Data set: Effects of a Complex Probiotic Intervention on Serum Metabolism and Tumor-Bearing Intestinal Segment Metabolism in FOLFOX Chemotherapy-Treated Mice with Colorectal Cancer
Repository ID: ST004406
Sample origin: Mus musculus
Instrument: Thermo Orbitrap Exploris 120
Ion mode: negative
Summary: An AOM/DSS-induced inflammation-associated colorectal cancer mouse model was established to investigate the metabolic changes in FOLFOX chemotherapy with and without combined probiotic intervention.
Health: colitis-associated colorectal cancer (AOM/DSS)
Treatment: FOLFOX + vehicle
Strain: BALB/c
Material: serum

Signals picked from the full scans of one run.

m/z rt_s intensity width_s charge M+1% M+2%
121.999 55 4.8e5 7 - - -
1030.619 55 4.7e5 6 1 65 31
980.602 55 4.0e5 7 1 63 -
857.091 55 3.1e5 5 - - -
335.077 55 3.1e5 6 - - -
281.088 55 2.9e5 8 - - -
411.039 55 2.7e5 7 - - -
355.019 55 2.6e5 8 - - -
306.086 55 2.4e5 5 - - -
515.027 55 2.1e5 7 - - -
324.064 55 2.1e5 9 - - -
1176.623 55 2.0e5 5 - - -
602.979 55 1.9e5 9 - - -
502.140 55 1.6e5 7 - - -
72.561 55 1.5e5 3 - - -
337.038 55 1.4e5 6 - - -
287.961 55 1.4e5 6 - - -
1190.583 55 1.3e5 3 - - -
1007.688 55 1.2e5 9 - - -
348.060 55 1.2e5 5 - - -
377.195 55 1.1e5 12 - - -
70.786 55 1.1e5 3 - - -
860.534 55 1.1e5 15 - - -
727.290 55 1.0e5 4 - - -
597.302 55 1.0e5 17 - - -
166.013 55 9.8e4 4 - - -
88.040 55 9.3e4 5 - - -
282.008 56 1.9e6 9 - - -
297.982 56 6.8e5 9 - - -
533.976 56 5.8e5 7 - - -
738.022 56 3.7e5 5 - - -
127.014 56 3.2e5 7 - - -
649.365 56 3.1e5 7 - - -
1174.607 56 2.6e5 5 1 63 -
558.996 56 2.3e5 5 - - -
631.055 56 2.2e5 4 - - -
618.953 56 2.1e5 8 - - -
296.955 56 2.1e5 5 - - -
901.603 56 1.9e5 7 - - -
162.982 56 1.7e5 28 - - -
561.254 56 1.6e5 5 - - -
1005.671 56 1.6e5 10 - - -
427.012 56 1.6e5 8 - - -
722.047 56 1.5e5 3 - - -
456.990 56 1.5e5 4 - - -
683.099 56 1.4e5 25 - - -
905.013 56 1.2e5 3 - - -
989.990 56 1.1e5 3 - - -
407.006 56 1.1e5 5 - - -
903.550 56 1.0e5 11 - - -
493.036 56 1.0e5 4 - - -
299.097 56 1.0e5 3 - - -
518.002 57 1.4e6 7 1 15 9
279.034 57 1.2e6 16 - - -
483.271 57 8.3e5 19 - - -
149.027 57 1.9e5 13 - - -
390.954 57 1.5e5 7 - - -
248.972 57 1.1e5 16 - - -
729.305 57 1.1e5 3 - - -
887.554 57 1.0e5 12 - - -
974.603 57 9.9e4 13 - - -
927.619 57 9.5e4 7 - - -
344.984 57 8.6e4 5 - - -
153.016 57 8.5e4 11 - - -
254.219 57 7.3e4 9 - - -
424.085 57 2.7e5 8 - - -
375.180 57 2.4e5 21 - - -
499.054 57 1.9e5 6 - - -
440.059 57 1.7e5 7 - - -
503.030 57 1.4e5 5 - - -
295.007 57 1.3e5 9 - - -
1001.644 57 1.1e5 8 - - -
254.989 58 1.9e5 10 - - -
128.046 58 1.7e5 9 - - -
366.985 58 1.3e5 11 - - -
422.980 58 1.2e5 5 - - -
71.050 58 1.2e5 11 - - -
337.075 59 5.0e5 9 - - -
186.986 59 3.3e5 10 - - -
171.051 59 1.7e5 12 - - -
197.053 59 1.7e5 5 - - -
511.348 59 1.5e5 11 - - -
106.041 59 9.5e4 10 - - -
577.372 59 3.2e5 21 - - -
265.066 59 2.2e5 5 - - -
554.314 59 1.7e5 11 - - -
899.531 59 1.4e5 15 - - -
382.959 59 1.4e5 11 - - -
206.048 59 1.2e5 13 - - -
112.040 59 1.0e5 7 - - -
483.910 59 9.1e4 5 - - -
382.113 59 9.0e4 7 - - -
143.034 59 8.6e4 7 - - -
186.055 59 8.0e4 4 - - -
783.515 59 7.8e4 3 - - -
202.071 60 1.2e6 6 1 10 -
514.323 60 1.0e6 9 1 32 -
363.216 60 8.2e5 17 1 23 -
137.986 60 4.3e5 25 - - -
205.159 60 3.5e5 25 - - -
235.972 60 3.4e5 21 - - -
480.308 60 2.7e5 12 1 26 -
1003.658 60 2.3e5 9 1 63 -
262.092 60 1.8e5 5 - - -
145.050 60 1.7e5 9 - - -
290.087 60 1.6e5 5 - - -
353.049 60 1.6e5 9 - - -
341.109 60 1.5e5 7 - - -
283.012 60 1.1e5 9 - - -
174.055 60 1.0e5 7 - - -
445.205 60 9.9e4 5 - - -
443.300 60 9.1e4 11 - - -
896.527 60 8.0e4 9 - - -
114.934 60 7.9e4 7 - - -
93.845 60 7.3e4 7 - - -
950.603 60 6.6e4 6 - - -
238.048 61 1.3e5 7 - - -
162.055 61 1.1e5 9 - - -
876.628 61 1.0e5 7 - - -
267.071 61 1.0e5 9 - - -
831.500 61 7.3e4 5 - - -
151.060 61 6.6e4 9 - - -
125.024 61 6.3e5 10 - - -
478.292 61 2.2e5 13 - - -
143.071 61 1.5e5 11 - - -
286.068 61 1.2e5 9 - - -
320.097 61 9.3e4 8 - - -
95.025 61 8.8e4 9 - - -
196.994 61 7.7e4 3 - - -
351.218 61 7.6e4 5 - - -
88.040 61 7.6e4 5 - - -
201.025 62 3.7e5 28 - - -
227.053 62 2.8e5 9 - - -
179.038 62 1.1e5 20 - - -
144.030 62 8.7e4 10 - - -
234.974 62 8.1e4 11 - - -
239.059 62 7.5e4 11 - - -
295.102 63 5.4e5 9 1 12 -
168.033 63 3.8e5 5 - - -
308.097 63 2.7e5 11 - - -
309.081 63 1.8e5 11 - - -
143.991 63 1.4e5 10 - - -
137.035 63 1.2e5 5 - - -
158.988 63 1.0e5 10 - - -
114.019 63 9.8e4 11 - - -
231.977 63 7.9e4 8 - - -
157.994 63 6.8e4 4 - - -
199.058 63 4.7e5 9 - - -
242.069 63 2.6e5 5 - - -
383.093 63 1.7e5 9 - - -
117.061 63 1.6e5 10 - - -
365.266 63 1.1e5 5 - - -
914.550 63 1.1e5 7 - - -
275.044 63 1.0e5 6 - - -
232.924 63 9.6e4 6 - - -
353.209 63 6.8e4 4 - - -
217.002 64 1.5e6 27 1 11 -
313.237 64 3.4e5 11 1 25 -
109.040 64 1.5e5 25 - - -
354.118 64 1.5e5 12 - - -
202.032 64 1.5e5 7 - - -
898.586 64 1.4e5 5 - - -
253.071 64 1.3e5 5 - - -
894.630 64 1.3e5 8 - - -
257.099 64 1.2e5 5 - - -
895.644 64 1.1e5 7 - - -
789.611 64 1.1e5 11 - - -
341.268 64 1.0e5 9 - - -
946.572 64 1.0e5 9 - - -
198.113 64 1.0e5 17 - - -
251.014 64 1.0e5 9 - - -
126.019 64 9.8e4 13 - - -
147.066 64 9.7e4 10 - - -
593.271 64 9.5e4 13 - - -
124.040 64 9.0e4 11 - - -
117.062 64 8.7e4 6 - - -
777.456 64 7.6e4 6 - - -
764.598 64 7.3e4 5 - - -
241.031 64 6.9e4 5 - - -
90.955 64 6.4e4 4 - - -
267.107 65 1.6e6 8 1 11 -
156.990 65 1.2e6 11 - - -
99.008 65 9.7e5 15 - - -
871.687 65 5.2e5 12 1 49 23
159.029 65 4.5e5 9 - - -
433.316 65 2.9e5 5 - - -
239.076 65 2.1e5 6 - - -
337.235 65 1.5e5 9 - - -
191.001 65 1.3e5 5 - - -
223.019 65 1.2e5 7 - - -
947.642 65 1.1e5 5 - - -
593.369 65 1.0e5 11 - - -
181.011 65 1.0e5 5 - - -
165.055 65 9.8e4 5 - - -
363.250 65 8.8e4 5 - - -
340.088 65 8.5e4 4 - - -
916.565 65 8.4e4 5 - - -
441.248 65 8.3e4 4 - - -
927.613 65 8.2e4 4 - - -
185.117 65 6.5e4 4 - - -
148.040 65 5.8e4 5 - - -
299.097 65 1.8e6 5 1 11 -
863.625 65 9.3e5 6 1 61 -
405.284 65 5.6e5 5 1 22 -
431.300 65 2.9e5 5 - - -
163.061 65 2.3e5 5 - - -
476.277 65 2.0e5 10 1 46 -
429.284 65 1.9e5 7 - - -
327.092 65 1.6e5 7 - - -
275.093 65 1.4e5 15 - - -
251.058 65 1.3e5 4 - - -
867.657 66 1.7e6 6 1 48 22
119.034 66 5.8e5 6 - - -
135.066 66 5.0e5 4 - - -
835.593 66 3.7e5 6 1 47 -
891.659 66 3.7e5 6 1 56 -
212.040 66 3.7e5 7 - - -
511.253 66 2.7e5 5 - - -
177.022 66 2.1e5 11 - - -
144.967 66 1.4e5 3 - - -
175.014 66 1.1e5 4 - - -
896.650 66 1.0e5 7 - - -
325.064 67 1.9e5 3 - - -
138.019 67 1.7e5 25 - - -
132.946 67 1.4e5 3 - - -
118.969 67 1.4e5 4 - - -
229.143 67 1.4e5 10 - - -
134.047 67 9.6e4 6 - - -
764.555 67 7.7e4 8 - - -
779.576 67 7.6e4 10 - - -
748.524 67 6.9e4 9 - - -
146.965 67 1.2e6 10 - - -
116.972 67 3.7e5 5 - - -
303.082 67 3.1e5 3 - - -
123.902 67 2.9e5 35 - - -
135.920 67 2.7e5 4 - - -
356.074 67 2.0e5 11 - - -
487.304 67 1.9e5 5 - - -
167.034 67 1.8e5 8 - - -
162.939 67 1.6e5 10 - - -
209.948 67 1.1e5 5 - - -
186.113 67 8.4e4 5 - - -
254.989 67 8.2e4 4 - - -
592.361 67 7.8e4 9 - - -
366.091 67 6.9e4 3 - - -
575.357 67 6.4e4 5 - - -
119.947 68 1.0e6 5 - - -
228.027 68 9.8e5 11 1 9 32
236.092 68 9.7e5 6 1 11 -
870.627 68 7.0e5 7 1 51 22
424.196 68 6.6e5 6 1 19 -
395.098 68 5.7e5 25 1 16 -
199.037 68 5.0e5 6 - - -
121.944 68 3.2e5 5 - - -
452.277 68 3.2e5 7 1 22 -
223.996 68 3.1e5 11 - - -
111.019 68 2.7e5 5 - - -
160.024 68 2.1e5 13 - - -
369.059 68 2.1e5 3 - - -
898.541 68 2.0e5 14 - - -
290.142 68 2.0e5 21 - - -
340.079 68 1.8e5 7 - - -
394.102 68 1.5e5 11 - - -
329.151 68 1.4e5 11 - - -
192.958 68 1.4e5 4 - - -
927.573 68 1.2e5 3 - - -
838.568 68 1.1e5 6 - - -
125.899 68 1.1e5 14 - - -
485.090 68 1.0e5 3 - - -
426.212 68 1.0e5 7 - - -
488.090 68 1.0e5 3 - - -
314.063 68 9.8e4 19 - - -
552.308 68 9.7e4 8 - - -
339.253 68 9.3e4 7 - - -
171.888 68 8.9e4 3 - - -
393.227 68 8.6e4 5 - - -
171.041 68 8.2e4 5 - - -
907.533 68 8.0e4 7 - - -
508.339 68 7.9e4 5 - - -
114.936 68 7.3e4 5 - - -
111.031 68 6.5e4 6 - - -
311.222 69 8.9e5 12 1 22 -
868.559 69 6.6e5 6 1 52 49
844.559 69 5.8e5 5 - - -
917.540 69 5.0e5 4 1 37 55
899.553 69 4.1e5 4 1 52 -
259.022 69 3.8e5 13 - - -
397.177 69 3.7e5 6 1 34 -
903.569 69 2.6e5 5 1 45 -
850.487 69 2.5e5 4 1 47 78
577.300 69 2.2e5 13 - - -
866.462 69 2.1e5 4 - - -
868.471 69 1.8e5 3 - - -
878.516 69 1.8e5 5 1 71 98
897.542 69 1.7e5 4 - - -
183.006 69 1.6e5 11 - - -
200.056 69 1.6e5 3 - - -
201.034 69 1.6e5 5 - - -
894.492 69 1.5e5 4 1 70 73
898.490 69 1.4e5 5 - - -
405.203 69 1.4e5 4 - - -
168.857 69 1.3e5 3 - - -
345.154 69 1.3e5 6 - - -
166.860 69 1.2e5 3 - - -
150.886 69 1.2e5 4 - - -
975.497 69 1.2e5 3 - - -
469.099 69 1.2e5 6 - - -
854.501 69 1.2e5 3 - - -
182.834 69 1.0e5 3 - - -
342.076 69 9.9e4 3 - - -
174.012 69 9.8e4 6 - - -
305.008 69 9.7e4 4 - - -
182.949 69 9.5e4 3 - - -
173.004 69 9.4e4 3 - - -
300.748 69 9.1e4 3 - - -
367.211 69 7.0e4 3 - - -
794.543 69 1.8e6 6 1 41 39
840.529 69 1.2e6 6 1 37 42
811.550 69 9.3e5 11 1 49 43
816.529 69 6.2e5 10 1 45 -
96.922 69 4.4e5 32 - - -
241.011 69 4.2e5 13 - - -
818.538 69 3.5e5 6 - - -
915.526 69 3.1e5 4 1 62 -
347.083 69 2.6e5 5 - - -
162.842 69 1.6e5 13 - - -
768.528 69 1.6e5 7 - - -
214.012 69 1.5e5 11 - - -
261.019 69 1.5e5 9 - - -
152.883 69 1.4e5 3 - - -
913.513 69 1.2e5 4 - - -
166.835 69 1.1e5 3 - - -
370.231 69 1.1e5 5 - - -
373.053 69 1.0e5 4 - - -
221.029 69 9.4e4 8 - - -
398.103 69 9.0e4 3 - - -
196.001 69 8.7e4 4 - - -
88.059 69 7.8e4 4 - - -
93.623 69 7.1e4 3 - - -
110.899 70 1.4e6 13 - - -
867.612 70 8.5e5 9 - - -
307.083 70 8.2e5 3 - - -
165.837 70 3.4e5 20 - - -
163.840 70 3.3e5 22 - - -
112.896 70 3.1e5 11 - - -
144.869 70 2.0e5 11 - - -
164.839 70 1.8e5 11 - - -
231.027 70 1.8e5 12 - - -
146.866 70 1.7e5 14 - - -
222.026 70 1.4e5 7 - - -
93.847 70 8.0e4 3 - - -
253.018 71 5.5e5 5 - - -
136.891 71 4.4e5 14 - - -
97.965 71 1.7e5 10 - - -
834.675 73 2.3e5 20 - - -
642.328 73 1.9e5 19 - - -
847.347 73 1.2e5 3 - - -
308.073 73 6.9e5 5 - - -
499.655 73 3.4e5 16 - - -
984.005 73 2.4e5 28 - - -
1017.010 73 2.1e5 29 - - -
677.663 73 1.7e5 25 - - -
793.621 73 1.5e5 9 - - -
135.894 73 1.5e5 20 - - -
873.670 73 1.1e5 5 - - -
196.985 73 1.1e5 23 - - -
838.003 74 1.1e6 30 - - -
245.077 74 6.8e5 5 - - -
693.333 74 4.8e5 17 - - -
693.999 74 4.3e5 30 - - -
1018.008 74 3.5e5 29 - - -
1053.009 74 3.4e5 30 3 153 -
872.007 74 3.1e5 21 - - -
785.666 74 2.6e5 24 - - -
803.333 74 2.4e5 13 - - -
692.668 74 2.2e5 27 - - -
553.324 74 1.9e5 11 - - -
355.983 74 1.9e5 17 - - -
929.005 74 1.9e5 28 - - -
925.011 74 1.9e5 28 - - -
839.659 74 1.7e5 7 - - -
819.004 74 1.7e5 19 - - -
841.997 74 1.6e5 16 - - -
821.001 74 1.6e5 12 - - -
676.331 74 1.6e5 17 - - -
496.992 74 1.6e5 7 - - -
248.979 74 1.5e5 13 - - -
622.663 74 1.5e5 6 - - -
678.994 74 1.5e5 6 - - -
500.986 74 1.4e5 6 - - -
426.987 74 1.4e5 5 - - -
781.672 74 1.4e5 13 - - -
876.669 74 1.4e5 5 - - -
983.002 74 1.3e5 28 - - -
1054.339 74 1.3e5 15 - - -
463.986 74 1.2e5 7 - - -
489.489 74 1.2e5 5 - - -
408.986 74 1.2e5 4 - - -
643.660 74 1.1e5 5 - - -
195.975 75 8.5e5 21 - - -
